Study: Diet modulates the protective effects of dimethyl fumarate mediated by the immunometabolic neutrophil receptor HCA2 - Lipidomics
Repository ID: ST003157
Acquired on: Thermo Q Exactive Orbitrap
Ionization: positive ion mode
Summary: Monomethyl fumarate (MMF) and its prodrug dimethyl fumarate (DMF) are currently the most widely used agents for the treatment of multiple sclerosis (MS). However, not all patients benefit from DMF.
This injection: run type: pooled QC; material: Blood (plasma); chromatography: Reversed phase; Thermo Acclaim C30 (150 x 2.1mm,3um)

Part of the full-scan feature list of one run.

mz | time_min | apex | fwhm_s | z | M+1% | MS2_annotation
1175.3625 | 10.69 | 6.0e6 | 14 | 2 | 127 |
684.2026 | 10.76 | 3.2e7 | 14 | 1 | 64 |
1570.1762 | 10.83 | 5.6e7 | 14 | 1 | 100 |
836.6141 | 10.83 | 3.8e7 | 24 | 1 | 51 |
1592.1584 | 10.83 | 2.0e7 | 18 | 1 | 111 |
603.5343 | 10.83 | 8.6e6 | 14 | 1 | 43 |
2428.7691 | 10.83 | 6.0e6 | 13 | - | - |
1619.6811 | 10.83 | 5.2e6 | 13 | - | - |
810.6008 | 10.88 | 2.4e9 | 16 | 1 | 51 | C46H84NO8P [M+H]+
1620.1924 | 10.88 | 1.5e8 | 13 | 1 | 101 |
1642.1745 | 10.88 | 4.9e7 | 16 | 1 | 115 |
1642.6762 | 10.88 | 1.5e7 | 10 | 1 | 56 |
2047.4701 | 10.88 | 9.2e6 | 10 | 2 | 130 |
2022.9659 | 10.88 | 8.0e6 | 13 | 1 | 64 |
2023.4682 | 10.88 | 7.2e6 | 13 | 1 | 54 |
1617.6691 | 10.88 | 6.8e6 | 13 | 2 | 274 |
832.5806 | 10.93 | 1.3e8 | 19 | 1 | 51 | C46H84NNaO8P+
1237.3785 | 10.93 | 1.0e7 | 16 | 2 | 170 |
1710.1615 | 10.93 | 5.4e6 | 19 | 1 | 110 |
900.5689 | 10.99 | 1.7e7 | 16 | 1 | 54 |
629.5503 | 11.03 | 1.3e7 | 13 | 1 | 46 |
1619.1778 | 11.09 | 2.0e7 | 30 | - | - |
1213.8814 | 11.09 | 7.7e6 | 12 | 2 | 112 |
786.6607 | 11.14 | 1.3e7 | 21 | 1 | 49 |
814.6158 | 11.14 | 1.1e7 | 32 | 1 | 29 |
1606.6792 | 11.14 | 8.9e6 | 15 | 1 | 93 |
1607.1789 | 11.14 | 8.2e6 | 18 | 2 | 101 |
1546.1773 | 11.14 | 7.8e6 | 15 | 1 | 94 |
1999.4735 | 11.14 | 6.3e6 | 22 | 2 | 142 |
786.6012 | 11.20 | 3.6e9 | 18 | 1 | 49 | C44H85NO8P+
1572.1937 | 11.20 | 3.1e8 | 15 | 1 | 97 |
1594.6763 | 11.20 | 2.4e7 | 15 | 1 | 74 |
2380.2685 | 11.20 | 1.6e7 | 12 | 2 | 215 |
2379.7669 | 11.20 | 1.3e7 | 12 | - | - |
1986.9690 | 11.20 | 1.2e7 | 12 | 2 | 207 |
1583.1842 | 11.20 | 7.8e6 | 15 | 2 | 173 |
2370.2764 | 11.20 | 5.4e6 | 12 | - | - |
1965.4950 | 11.20 | 5.2e6 | 12 | 1 | 101 |
1594.1748 | 11.24 | 6.9e7 | 21 | 1 | 121 |
1201.3794 | 11.24 | 2.0e7 | 18 | 2 | 122 |
1190.3898 | 11.24 | 5.9e6 | 18 | 2 | 157 |
768.5559 | 11.29 | 1.0e7 | 12 | 1 | 50 |
1662.1612 | 11.29 | 7.5e6 | 24 | 1 | 118 |
1554.1453 | 11.29 | 6.0e6 | 9 | 1 | 73 |
808.5813 | 11.33 | 1.4e8 | 28 | 1 | 49 |
876.5697 | 11.39 | 2.4e7 | 20 | 1 | 48 |
796.6211 | 11.64 | 1.1e7 | 18 | 1 | 49 |
744.5547 | 11.64 | 6.2e6 | 12 | 1 | 45 |
822.6364 | 11.67 | 6.8e6 | 16 | 1 | 50 | PC O-40:5, C48H88NO7P [M+H]+
836.6160 | 11.71 | 2.5e8 | 15 | 1 | 53 |
858.5975 | 11.71 | 4.3e7 | 17 | 1 | 53 |
926.5858 | 11.71 | 8.8e6 | 17 | 1 | 54 |
774.6017 | 11.75 | 2.4e7 | 17 | 1 | 49 |
812.6173 | 11.80 | 2.9e8 | 17 | 1 | 52 | C46H87NO8P+
834.5984 | 11.80 | 4.8e7 | 19 | 1 | 55 |
902.5859 | 11.80 | 1.2e7 | 20 | 1 | 52 |
820.6212 | 11.80 | 5.6e6 | 19 | 1 | 50 | PC O-40:6, C48H86NO7P [M+H]+
794.6072 | 11.93 | 5.2e6 | 18 | 1 | 49 | PC O-38:5, C46H84NO7P [M+H]+
720.5914 | 11.99 | 1.3e7 | 18 | 1 | 46 | C40H83NO7P+
746.6075 | 12.08 | 3.1e7 | 21 | 1 | 45 |
824.6169 | 12.08 | 1.5e7 | 16 | 1 | 53 | C47H86NO8P [M+H]+
800.6168 | 12.42 | 4.7e7 | 16 | 1 | 49 | C45H86NO8P [M+H]+
796.6219 | 12.42 | 2.1e7 | 16 | 1 | 54 |
1482.9049 | 12.42 | 1.4e7 | 14 | 1 | 83 |
822.5979 | 12.42 | 8.2e6 | 14 | 1 | 49 | C45H86NNaO8P+
1504.8861 | 12.42 | 8.1e6 | 14 | 1 | 88 |
1499.9316 | 12.42 | 6.9e6 | 14 | 1 | 84 |
860.6131 | 12.42 | 6.1e6 | 16 | 1 | 56 |
838.6310 | 12.47 | 3.4e7 | 16 | 1 | 51 |
812.6161 | 12.50 | 1.4e8 | 17 | 1 | 50 | C46H87NO8P+
758.2223 | 12.50 | 1.1e8 | 13 | 1 | 75 |
834.5975 | 12.50 | 2.7e7 | 17 | 1 | 51 |
605.4749 | 12.55 | 6.3e6 | 17 | 1 | 40 | C35H66O6 [M+Na]+
902.5855 | 12.55 | 5.9e6 | 19 | 1 | 52 |
785.6538 | 12.63 | 1.0e7 | 18 | 1 | 51 | C45H90N2O6P+
1456.8901 | 12.69 | 7.4e6 | 15 | 1 | 83 |
762.6014 | 12.75 | 4.8e7 | 17 | 1 | 47 | C42H85NO8P+
784.5836 | 12.75 | 8.3e6 | 17 | 1 | 49 |
759.6382 | 12.75 | 6.4e6 | 17 | 1 | 49 | SM 38:1;O2, C43H87N2O6P [M+H]+
772.6221 | 12.85 | 8.4e6 | 18 | 1 | 50 | PC O-36:2, C44H86NO7P [M+H]+
788.6167 | 12.94 | 8.8e8 | 16 | 1 | 49 | C44H86NO8P [M+H]+
810.5969 | 12.94 | 1.3e8 | 18 | 1 | 50 |
811.6658 | 12.94 | 5.9e7 | 15 | 1 | 51 | C47H92N2O6P+
1598.2057 | 12.94 | 2.7e7 | 14 | 1 | 103 |
878.5850 | 12.94 | 2.4e7 | 24 | 1 | 49 |
1576.2240 | 12.94 | 2.1e7 | 14 | 1 | 98 |
1204.4020 | 12.94 | 5.4e6 | 14 | 2 | 169 |
833.6491 | 12.99 | 1.4e7 | 17 | 1 | 53 | C47H91N2O6P [M+Na]+
814.6319 | 13.31 | 3.6e7 | 17 | 1 | 50 | C46H88NO8P [M+H]+
785.6550 | 13.31 | 9.4e6 | 16 | 1 | 49 |
570.5475 | 13.31 | 8.2e6 | 14 | 1 | 37 |
838.6315 | 13.31 | 7.5e6 | 17 | 1 | 53 |
610.5400 | 13.34 | 5.8e7 | 12 | 1 | 40 |
1198.0918 | 13.34 | 1.6e7 | 10 | 1 | 77 |
605.5853 | 13.34 | 6.4e6 | 12 | 1 | 39 |
799.6714 | 13.85 | 6.4e6 | 15 | 1 | 53 | SM 41:2;O2, C46H91N2O6P [M+H]+
802.6322 | 14.25 | 6.0e6 | 19 | 1 | 48 | C45H89NO8P+
832.2405 | 14.27 | 4.7e7 | 11 | 1 | 81 |
1083.9275 | 14.42 | 7.9e6 | 11 | 1 | 72 |
548.5030 | 14.46 | 3.1e8 | 11 | 1 | 39 |
553.4574 | 14.46 | 7.0e7 | 10 | 1 | 38 |
475.4137 | 14.46 | 6.1e7 | 11 | 1 | 34 |
419.3510 | 14.46 | 2.8e7 | 11 | 1 | 31 | C27H47O3+
569.4317 | 14.46 | 1.0e7 | 13 | 1 | 39 |
1078.9723 | 14.46 | 8.5e6 | 11 | 1 | 82 |
531.4765 | 14.46 | 8.4e6 | 11 | 1 | 36 |
799.6681 | 14.52 | 5.7e6 | 16 | 1 | 50 | SM 41:2;O2, C46H91N2O6P [M+H]+
643.5266 | 14.63 | 5.9e6 | 12 | 1 | 44 |
633.5061 | 14.68 | 2.8e7 | 11 | 1 | 40 | C37H70NaO6+
628.5513 | 14.68 | 1.8e7 | 11 | 1 | 41 | TG 34:0, C37H70O6 [M+NH4]+
835.6643 | 14.82 | 8.0e7 | 14 | 1 | 53 | C47H93N2NaO6P+
903.6524 | 14.82 | 1.0e7 | 14 | 1 | 54 |
824.6507 | 14.82 | 6.6e6 | 16 | 1 | 55 | C48H90NO7P [M+H]+
813.6839 | 14.86 | 2.3e8 | 14 | 1 | 53 | C47H94N2O6P+
1484.9180 | 14.86 | 9.2e6 | 10 | 1 | 78 |
772.2735 | 14.95 | 2.3e7 | 10 | 1 | 79 |
816.6473 | 15.01 | 9.2e6 | 27 | 1 | 54 | PC 38:1, C46H90NO8P [M+H]+
790.6319 | 15.03 | 9.2e6 | 18 | 1 | 48 |
787.6697 | 15.09 | 4.0e7 | 14 | 1 | 51 |
809.6512 | 15.09 | 1.0e7 | 14 | 1 | 50 |
832.6637 | 15.21 | 1.3e7 | 11 | 1 | 52 |
806.6492 | 15.41 | 8.0e6 | 11 | 1 | 52 |
906.2604 | 15.53 | 7.4e6 | 9 | 1 | 86 |
647.4594 | 15.63 | 3.1e7 | 11 | 1 | 46 |
801.6852 | 16.03 | 2.1e7 | 15 | 1 | 51 |
846.2928 | 16.10 | 2.5e7 | 10 | 1 | 85 |
661.5358 | 16.32 | 9.6e7 | 11 | 1 | 44 | C39H74NaO6+
656.5814 | 16.32 | 9.2e7 | 9 | 1 | 44 | TG 36:0, C39H74O6 [M+NH4]+
1300.0841 | 16.32 | 4.5e7 | 9 | 1 | 85 |
439.3768 | 16.32 | 2.1e7 | 9 | 1 | 29 | C27H52O5 [M+H-H2O]+
677.5095 | 16.32 | 7.4e6 | 11 | 1 | 41 |
670.6108 | 16.50 | 8.4e6 | 9 | 1 | 48 |
815.7007 | 16.78 | 4.7e7 | 14 | 1 | 53 | C47H96N2O6P+
837.6815 | 16.78 | 1.2e7 | 13 | 1 | 49 |
834.6790 | 16.90 | 8.1e6 | 10 | 1 | 53 |
920.3122 | 16.97 | 1.2e7 | 9 | 1 | 91 |
684.6122 | 17.61 | 1.5e8 | 10 | 1 | 46 | TG 38:0, C41H78O6 [M+NH4]+
689.5669 | 17.61 | 1.2e8 | 12 | 1 | 46 | C41H78NaO6+
1356.1462 | 17.61 | 5.6e7 | 10 | 1 | 93 |
467.4080 | 17.61 | 3.8e7 | 10 | 1 | 32 | C29H55O4+
439.3767 | 17.61 | 1.2e7 | 10 | 1 | 32 | C27H51O4+
705.5406 | 17.61 | 7.7e6 | 12 | 1 | 51 |
995.3285 | 17.64 | 7.8e6 | 9 | 1 | 85 |
994.3277 | 17.64 | 7.4e6 | 10 | - | - |
710.6273 | 17.67 | 1.7e7 | 10 | 1 | 52 | TG 40:1, C43H80O6 [M+NH4]+
715.5827 | 17.67 | 1.7e7 | 12 | 1 | 47 |
1382.1613 | 17.67 | 8.4e6 | 9 | 1 | 94 |
741.5995 | 17.82 | 1.6e7 | 11 | 1 | 50 |
736.6448 | 17.82 | 1.2e7 | 11 | 1 | 50 |
672.6266 | 17.96 | 1.1e7 | 10 | 1 | 47 |
817.6100 | 18.38 | 1.4e7 | 10 | 1 | 60 |
812.6551 | 18.38 | 6.4e6 | 9 | 1 | 60 |
795.6287 | 18.38 | 5.2e6 | 9 | 1 | 59 |
712.6432 | 18.65 | 1.7e8 | 9 | 1 | 48 | TG 40:0, C43H82O6 [M+NH4]+
717.5981 | 18.65 | 1.0e8 | 12 | 1 | 47 | C43H82O6 [M+Na]+
743.6133 | 18.65 | 6.1e7 | 12 | 1 | 49 |
1412.2076 | 18.65 | 4.1e7 | 9 | 1 | 97 |
1438.2229 | 18.65 | 3.8e7 | 9 | 1 | 98 |
521.4548 | 18.65 | 3.4e7 | 9 | 1 | 36 | C33H62O5 [M+H-H2O]+
467.4079 | 18.65 | 1.9e7 | 9 | 1 | 31 | C29H55O4+
1464.2385 | 18.65 | 9.3e6 | 9 | 1 | 103 |
733.5722 | 18.65 | 6.2e6 | 12 | 1 | 46 |
1407.2529 | 18.65 | 5.9e6 | 9 | 1 | 94 |
738.6582 | 18.67 | 1.1e8 | 9 | 1 | 52 |
495.4391 | 18.67 | 4.9e7 | 9 | 1 | 34 |
439.3765 | 18.67 | 1.3e7 | 9 | 1 | 31 | C27H52O5 [M+H-H2O]+
764.6745 | 18.80 | 1.9e7 | 10 | 1 | 50 |
769.6295 | 18.80 | 1.8e7 | 10 | 1 | 50 | C47H86O6 [M+Na]+
942.7532 | 18.85 | 1.2e7 | 10 | 1 | 70 |
992.7687 | 18.85 | 1.1e7 | 10 | 1 | 73 | C65H98O6 [M+NH4]+
947.7083 | 18.85 | 9.5e6 | 12 | 1 | 68 |
997.7238 | 18.85 | 8.6e6 | 10 | 1 | 70 | C65H98NaO6+
816.7069 | 18.98 | 2.3e7 | 10 | 1 | 56 |
821.6615 | 18.98 | 2.0e7 | 10 | 1 | 55 |
968.7690 | 19.15 | 3.3e7 | 10 | 1 | 71 |
973.7236 | 19.15 | 2.4e7 | 10 | 1 | 67 |
918.7534 | 19.15 | 2.1e7 | 20 | 1 | 63 |
923.7084 | 19.15 | 1.5e7 | 19 | 1 | 63 |
894.7523 | 19.38 | 5.5e7 | 20 | 1 | 62 |
899.7074 | 19.38 | 2.8e7 | 19 | 1 | 62 |
944.7680 | 19.40 | 2.1e8 | 11 | 1 | 68 | TG 58:10, C61H98O6 [M+NH4]+
949.7222 | 19.40 | 9.7e7 | 11 | 1 | 67 |
965.6955 | 19.40 | 9.2e6 | 11 | 1 | 63 |
842.7206 | 19.40 | 5.5e6 | 15 | 1 | 54 | C53H96NO6+
1876.4552 | 19.40 | 5.2e6 | 8 | 1 | 129 |
994.7825 | 19.48 | 1.4e7 | 12 | 1 | 76 |
999.7378 | 19.48 | 6.1e6 | 14 | 1 | 80 |
766.6897 | 19.52 | 1.4e8 | 10 | 1 | 52 | TG 44:1, C47H88O6 [M+NH4]+
771.6445 | 19.52 | 6.0e7 | 10 | 1 | 53 | C47H88O6 [M+Na]+
1494.2857 | 19.52 | 2.3e7 | 10 | 1 | 103 |
495.4392 | 19.52 | 2.2e7 | 13 | 1 | 35 |
549.4860 | 19.52 | 1.9e7 | 10 | 1 | 37 | C35H66O5 [M+H-H2O]+
467.4079 | 19.52 | 1.8e7 | 10 | 1 | 31 |
521.4549 | 19.52 | 1.6e7 | 13 | 1 | 33 | C33H62O5 [M+H-H2O]+
868.7364 | 19.52 | 1.5e7 | 15 | 1 | 61 |
1520.3013 | 19.52 | 1.3e7 | 10 | 1 | 101 |
873.6922 | 19.52 | 6.3e6 | 28 | 1 | 57 |
740.6744 | 19.56 | 1.3e8 | 13 | 1 | 49 |
745.6293 | 19.56 | 6.4e7 | 13 | 1 | 52 |
523.4707 | 19.56 | 2.2e7 | 10 | 1 | 35 |
1468.2703 | 19.56 | 1.5e7 | 8 | 1 | 100 |
1546.3172 | 19.61 | 5.8e6 | 11 | 1 | 95 |
818.7209 | 19.65 | 7.3e7 | 10 | 1 | 57 |
925.7229 | 19.65 | 5.5e7 | 15 | 1 | 67 |
792.7054 | 19.65 | 5.4e7 | 11 | 1 | 57 |
823.6760 | 19.65 | 3.0e7 | 12 | 1 | 55 |
797.6606 | 19.65 | 2.4e7 | 13 | 1 | 51 |
519.4393 | 19.65 | 5.4e6 | 10 | 1 | 43 |
970.7833 | 19.70 | 6.5e7 | 15 | 1 | 69 | TG 60:11, C63H100O6 [M+NH4]+
975.7384 | 19.70 | 2.7e7 | 15 | 1 | 66 |
849.6920 | 19.75 | 2.5e7 | 13 | 1 | 61 |
844.7369 | 19.78 | 5.4e7 | 16 | 1 | 60 | TG 50:4, C53H94O6 [M+NH4]+
877.7147 | 19.78 | 6.4e6 | 26 | - | - |
901.7226 | 19.87 | 1.4e8 | 13 | 1 | 61 |
599.5016 | 19.87 | 2.8e7 | 13 | 1 | 40 |
1780.4556 | 19.87 | 2.1e7 | 13 | 1 | 111 |
917.6965 | 19.87 | 9.5e6 | 11 | 1 | 62 |
1754.4408 | 19.87 | 5.9e6 | 16 | 1 | 102 |
896.7685 | 19.92 | 4.7e8 | 13 | 1 | 63 |
879.7425 | 19.92 | 1.1e7 | 11 | 1 | 67 |
946.7835 | 19.96 | 2.6e8 | 13 | 1 | 69 |
870.7529 | 19.96 | 1.2e8 | 23 | 1 | 61 | TG 52:5, C55H96O6 [M+NH4]+
996.7986 | 19.96 | 1.2e7 | 16 | 1 | 71 |
1830.4708 | 19.96 | 7.0e6 | 13 | 1 | 107 |
1804.4555 | 19.96 | 6.4e6 | 16 | 1 | 118 |
920.7681 | 20.01 | 1.7e8 | 13 | 1 | 67 |
951.7383 | 20.01 | 6.5e7 | 13 | 1 | 67 |
875.7080 | 20.01 | 3.4e7 | 26 | 1 | 62 | C55H96NaO6+
926.7265 | 20.01 | 2.9e7 | 10 | - | - |
858.7530 | 20.09 | 9.6e6 | 15 | 1 | 57 | TG 51:4, C54H96O6 [M+NH4]+
998.8146 | 20.13 | 1.2e7 | 26 | 1 | 70 | C65H108NO6+
884.7690 | 20.13 | 6.6e6 | 23 | 1 | 64 |
927.7386 | 20.17 | 8.2e7 | 13 | 1 | 63 |
1704.4245 | 20.17 | 1.3e7 | 10 | 1 | 119 |
977.7543 | 20.17 | 1.2e7 | 23 | 1 | 72 |
1806.4684 | 20.17 | 5.6e6 | 23 | 1 | 134 |
922.7840 | 20.21 | 3.9e8 | 15 | 1 | 65 | C59H104NO6+
896.7688 | 20.21 | 3.0e8 | 10 | 1 | 62 |
794.7218 | 20.21 | 2.5e8 | 10 | 1 | 56 |
820.7373 | 20.21 | 1.9e8 | 12 | 1 | 58 | TG 48:2, C51H94O6 [M+NH4]+
972.7995 | 20.21 | 6.2e7 | 13 | 1 | 75 | C63H106NO6+
799.6767 | 20.21 | 6.0e7 | 10 | 1 | 56 |
825.6923 | 20.21 | 4.1e7 | 12 | 1 | 57 | C51H94O6 [M+Na]+
521.4553 | 20.21 | 3.2e7 | 10 | 1 | 35 | C33H62O5 [M+H-H2O]+
495.4395 | 20.21 | 3.1e7 | 10 | 1 | 27 |
577.5180 | 20.21 | 2.2e7 | 18 | 1 | 40 | C37H69O4+
1576.3646 | 20.21 | 1.4e7 | 10 | 1 | 112 |
1602.3803 | 20.21 | 1.1e7 | 10 | 1 | 122 |
1678.4096 | 20.21 | 1.0e7 | 10 | 1 | 126 |
1730.4397 | 20.21 | 8.0e6 | 10 | 1 | 107 |
1572.4135 | 20.21 | 6.1e6 | 10 | 1 | 54 |
623.5017 | 20.21 | 5.6e6 | 10 | 1 | 47 |
768.7062 | 20.25 | 1.2e8 | 12 | 1 | 55 |
773.6613 | 20.25 | 3.0e7 | 12 | 1 | 54 |
549.4865 | 20.25 | 2.4e7 | 15 | 1 | 41 | C35H65O4+
523.4714 | 20.25 | 1.7e7 | 12 | 1 | 35 |
1628.3961 | 20.25 | 1.2e7 | 10 | 1 | 109 |
547.4709 | 20.25 | 1.2e7 | 13 | 1 | 43 |
1654.4099 | 20.25 | 1.2e7 | 13 | 1 | 111 |
551.5027 | 20.25 | 1.0e7 | 10 | 1 | 40 |
1757.4587 | 20.25 | 7.3e6 | 10 | - | - |
846.7532 | 20.30 | 3.0e8 | 11 | 1 | 59 | TG 50:3, C53H96O6 [M+NH4]+
851.7080 | 20.30 | 6.1e7 | 11 | 1 | 57 | C53H96O6 [M+Na]+
573.4863 | 20.30 | 1.8e7 | 14 | 1 | 41 |
1649.4507 | 20.30 | 5.5e6 | 18 | 1 | 89 |
601.5177 | 20.34 | 6.5e7 | 14 | 1 | 43 | C39H70O5 [M+H-H2O]+
1701.4861 | 20.34 | 8.7e6 | 14 | 1 | 125 |
898.7840 | 20.39 | 1.1e9 | 11 | 1 | 64 | TG 54:5, C57H100O6 [M+NH4]+
872.7694 | 20.39 | 1.1e9 | 11 | 1 | 62 |
948.7992 | 20.39 | 1.7e8 | 14 | 1 | 67 |
877.7238 | 20.39 | 1.4e8 | 16 | 1 | 62 |
903.7389 | 20.39 | 1.3e8 | 19 | 1 | 66 | C57H100O6 [M+Na]+
575.5021 | 20.39 | 6.9e7 | 14 | 1 | 40 | C37H67O4+
599.5020 | 20.39 | 6.2e7 | 11 | 1 | 44 |
974.8132 | 20.39 | 3.6e7 | 27 | 1 | 60 | TG 60:9, C63H104O6 [M+NH4]+
1758.4725 | 20.39 | 3.5e7 | 11 | 1 | 121 |
1753.5184 | 20.39 | 3.1e7 | 11 | 1 | 123 |
1732.4567 | 20.39 | 2.6e7 | 14 | 1 | 123 |
855.7427 | 20.39 | 2.5e7 | 11 | 1 | 65 |
1727.5034 | 20.39 | 1.9e7 | 11 | 1 | 128 |
881.7582 | 20.39 | 1.8e7 | 11 | 1 | 79 |
1784.4859 | 20.39 | 1.7e7 | 14 | 1 | 109 |
1779.5311 | 20.39 | 1.5e7 | 11 | 1 | 108 |
1808.4844 | 20.39 | 6.0e6 | 16 | 1 | 129 |
919.7117 | 20.39 | 5.6e6 | 22 | 1 | 62 |
910.7828 | 20.39 | 5.6e6 | 19 | 1 | 70 |
953.7543 | 20.43 | 2.0e7 | 19 | 1 | 67 |
1783.4723 | 20.43 | 7.0e6 | 19 | - | - |
808.7377 | 20.48 | 7.9e6 | 14 | 1 | 56 |
860.7695 | 20.53 | 3.4e7 | 14 | 1 | 62 | TG 51:3, C54H98O6 [M+NH4]+
1000.8303 | 20.53 | 1.1e7 | 16 | 1 | 74 | TG 62:10, C65H106O6 [M+NH4]+
865.7250 | 20.53 | 9.8e6 | 11 | 1 | 63 | C54H98O6 [M+Na]+
839.7089 | 20.53 | 5.2e6 | 11 | 1 | 55 |
979.7682 | 20.53 | 5.1e6 | 32 | 1 | 70 |
929.7542 | 20.57 | 7.6e7 | 11 | 1 | 66 |
886.7847 | 20.57 | 2.1e7 | 19 | 1 | 66 |
955.7687 | 20.57 | 1.6e7 | 16 | 1 | 59 |
1811.5056 | 20.57 | 9.6e6 | 19 | 1 | 61 |
1836.5140 | 20.57 | 5.5e6 | 16 | 1 | 104 |
891.7409 | 20.57 | 5.2e6 | 11 | 1 | 65 |
924.7995 | 20.62 | 2.9e8 | 19 | 1 | 64 | TG 56:6, C59H102O6 [M+NH4]+
1716.5059 | 20.62 | 1.3e7 | 8 | 1 | 158 |
1741.5173 | 20.62 | 9.2e6 | 8 | 1 | 110 |
625.5179 | 20.62 | 5.5e6 | 14 | 1 | 50 |
829.7976 | 20.66 | 1.6e9 | 11 | 1 | 57 |
570.5462 | 20.66 | 2.9e8 | 14 | 1 | 38 |
834.7521 | 20.66 | 1.5e8 | 11 | 1 | 53 |
828.7917 | 20.66 | 1.0e8 | 11 | - | - |
1641.5639 | 20.66 | 7.4e7 | 8 | 1 | 113 |
1646.5151 | 20.66 | 7.2e7 | 8 | 1 | 103 |
1660.5354 | 20.66 | 4.5e7 | 8 | 1 | 119 |
1665.4863 | 20.66 | 4.2e7 | 8 | 1 | 118 |
976.8298 | 20.66 | 2.2e7 | 22 | 1 | 73 |
569.5400 | 20.66 | 2.1e7 | 11 | - | - |
1639.4720 | 20.66 | 2.0e7 | 8 | 1 | 82 |
1634.5194 | 20.66 | 2.0e7 | 8 | 1 | 115 |
833.7469 | 20.66 | 9.4e6 | 11 | - | - |
857.8264 | 20.66 | 5.8e6 | 14 | 1 | 55 |
848.7689 | 20.71 | 6.4e8 | 14 | 1 | 59 | TG 50:2, C53H98O6 [M+NH4]+
822.7541 | 20.71 | 2.7e8 | 11 | 1 | 57 | TG 48:1, C51H96O6 [M+NH4]+
950.8145 | 20.71 | 1.1e8 | 22 | 1 | 70 |
523.4712 | 20.71 | 9.5e7 | 11 | 1 | 33 |
549.4867 | 20.71 | 6.4e7 | 11 | 1 | 38 |
853.7239 | 20.71 | 6.1e7 | 17 | 1 | 57 | C53H98O6 [M+Na]+
603.5336 | 20.71 | 6.0e7 | 14 | 1 | 41 | C39H72O5 [M+H-H2O]+
1686.5540 | 20.71 | 3.8e7 | 11 | 1 | 125 |
1691.5022 | 20.71 | 3.7e7 | 14 | 1 | 105 |
827.7092 | 20.71 | 2.1e7 | 11 | 1 | 56 |
1712.5635 | 20.71 | 1.9e7 | 11 | 1 | 133 |
1679.5030 | 20.71 | 1.5e7 | 14 | 1 | 128 |
1684.4569 | 20.71 | 1.4e7 | 16 | 1 | 102 |
1653.4891 | 20.71 | 9.2e6 | 11 | - | - |
912.7982 | 20.71 | 8.1e6 | 22 | 1 | 55 | TG 55:5, C58H102O6 [M+NH4]+
1655.4972 | 20.71 | 6.4e6 | 8 | - | - |
1658.4410 | 20.71 | 6.2e6 | 16 | 1 | 108 |
874.7851 | 20.75 | 2.1e9 | 11 | 1 | 61 |
900.7995 | 20.75 | 1.1e9 | 14 | 1 | 63 |
601.5178 | 20.75 | 1.3e8 | 11 | 1 | 45 |
575.5022 | 20.75 | 1.2e8 | 11 | 1 | 43 | C37H67O4+
577.5180 | 20.75 | 1.0e8 | 14 | 1 | 38 | C37H69O4+
796.7376 | 20.75 | 7.0e7 | 11 | 1 | 54 |
1731.5347 | 20.75 | 5.1e7 | 11 | 1 | 126 |
1736.4865 | 20.75 | 4.1e7 | 14 | 1 | 119 |
1757.5497 | 20.75 | 3.2e7 | 14 | 1 | 126 |
1705.5196 | 20.75 | 3.2e7 | 11 | 1 | 117 |
1710.4726 | 20.75 | 2.5e7 | 11 | 1 | 131 |
551.5027 | 20.75 | 2.0e7 | 14 | 1 | 41 |
857.7584 | 20.75 | 1.8e7 | 11 | 1 | 62 |
1783.5644 | 20.75 | 1.2e7 | 17 | 1 | 108 |
875.7172 | 20.75 | 6.7e6 | 11 | - | - |
884.7775 | 20.75 | 6.3e6 | 19 | 1 | 34 |
801.6919 | 20.75 | 5.6e6 | 14 | 1 | 62 | C49H94NaO6+
1782.5513 | 20.75 | 5.2e6 | 14 | - | - |
879.7394 | 20.80 | 1.4e8 | 17 | 1 | 62 | C55H100O6 [M+Na]+
1762.5022 | 20.80 | 3.0e7 | 14 | 1 | 111 |
1788.5180 | 20.80 | 1.3e7 | 17 | 1 | 113 |
905.7544 | 20.84 | 8.6e7 | 19 | 1 | 64 |
627.5338 | 20.84 | 5.5e6 | 16 | 1 | 46 |
926.8146 | 20.89 | 2.2e8 | 22 | 1 | 64 | C59H108NO6+
862.7857 | 20.89 | 4.9e7 | 13 | 1 | 60 |
688.6018 | 20.89 | 1.0e7 | 11 | - | - | CE 20:5, C47H74O2 [M+NH4]+
931.7703 | 20.94 | 4.5e7 | 13 | 1 | 63 |
888.8006 | 20.94 | 4.3e7 | 13 | 1 | 64 |
957.7866 | 20.94 | 1.5e7 | 11 | 1 | 68 |
867.7407 | 20.94 | 1.2e7 | 11 | 1 | 56 |
837.7719 | 20.94 | 1.1e7 | 13 | 1 | 33 |
893.7565 | 20.94 | 1.1e7 | 11 | 1 | 58 |
810.7541 | 20.94 | 8.3e6 | 13 | 1 | 59 |
719.5726 | 20.98 | 1.2e8 | 8 | 1 | 54 |
952.8305 | 20.98 | 8.4e7 | 16 | 1 | 68 | TG 58:6, C61H106O6 [M+NH4]+
978.8464 | 20.98 | 2.0e7 | 16 | 1 | 70 | TG 60:7, C63H108O6 [M+NH4]+
914.8155 | 20.98 | 1.7e7 | 16 | 1 | 58 | TG 55:4, C58H104O6 [M+NH4]+
714.6181 | 21.02 | 3.3e8 | 11 | 1 | 54 | CE 22:6, C49H76O2 [M+NH4]+
1578.3402 | 21.02 | 1.8e7 | 8 | 1 | 118 |
1604.3534 | 21.02 | 6.3e6 | 11 | 1 | 115 |
876.8018 | 21.07 | 2.3e9 | 11 | 1 | 61 | TG 52:2, C55H102O6 [M+NH4]+
902.8158 | 21.07 | 8.5e8 | 14 | 1 | 63 | TG 54:3, C57H104O6 [M+NH4]+
850.7859 | 21.07 | 6.6e8 | 14 | 1 | 59 |
577.5184 | 21.07 | 3.0e8 | 11 | 1 | 40 |
881.7555 | 21.07 | 2.3e8 | 14 | 1 | 61 | C55H102O6 [M+Na]+
603.5340 | 21.07 | 2.2e8 | 11 | 1 | 41 | C39H72O5 [M+H-H2O]+
907.7705 | 21.07 | 8.5e7 | 14 | 1 | 64 |
1740.5221 | 21.07 | 4.7e7 | 11 | - | - |
1735.5678 | 21.07 | 4.5e7 | 16 | - | - |
1714.5064 | 21.07 | 2.9e7 | 13 | - | - |
1766.5365 | 21.07 | 2.6e7 | 11 | 1 | 123 |
1761.5828 | 21.07 | 2.2e7 | 13 | - | - |
1743.5327 | 21.07 | 1.3e7 | 13 | 1 | 39 |
1573.3840 | 21.07 | 1.0e7 | 11 | 1 | 139 |
877.7348 | 21.07 | 7.5e6 | 11 | - | - |
1717.5165 | 21.07 | 7.3e6 | 13 | 1 | 43 |
1792.5510 | 21.07 | 7.2e6 | 11 | - | - |
949.7439 | 21.07 | 6.1e6 | 11 | - | - |
897.7301 | 21.07 | 6.0e6 | 16 | - | - |
860.7774 | 21.07 | 5.9e6 | 13 | - | - |
918.8224 | 21.07 | 5.9e6 | 11 | - | - |
1547.3666 | 21.07 | 5.6e6 | 11 | 1 | 107 |
928.8308 | 21.11 | 1.5e8 | 14 | 1 | 62 |
824.7697 | 21.11 | 7.3e7 | 11 | 1 | 56 |
855.7409 | 21.11 | 6.3e7 | 11 | 1 | 64 |
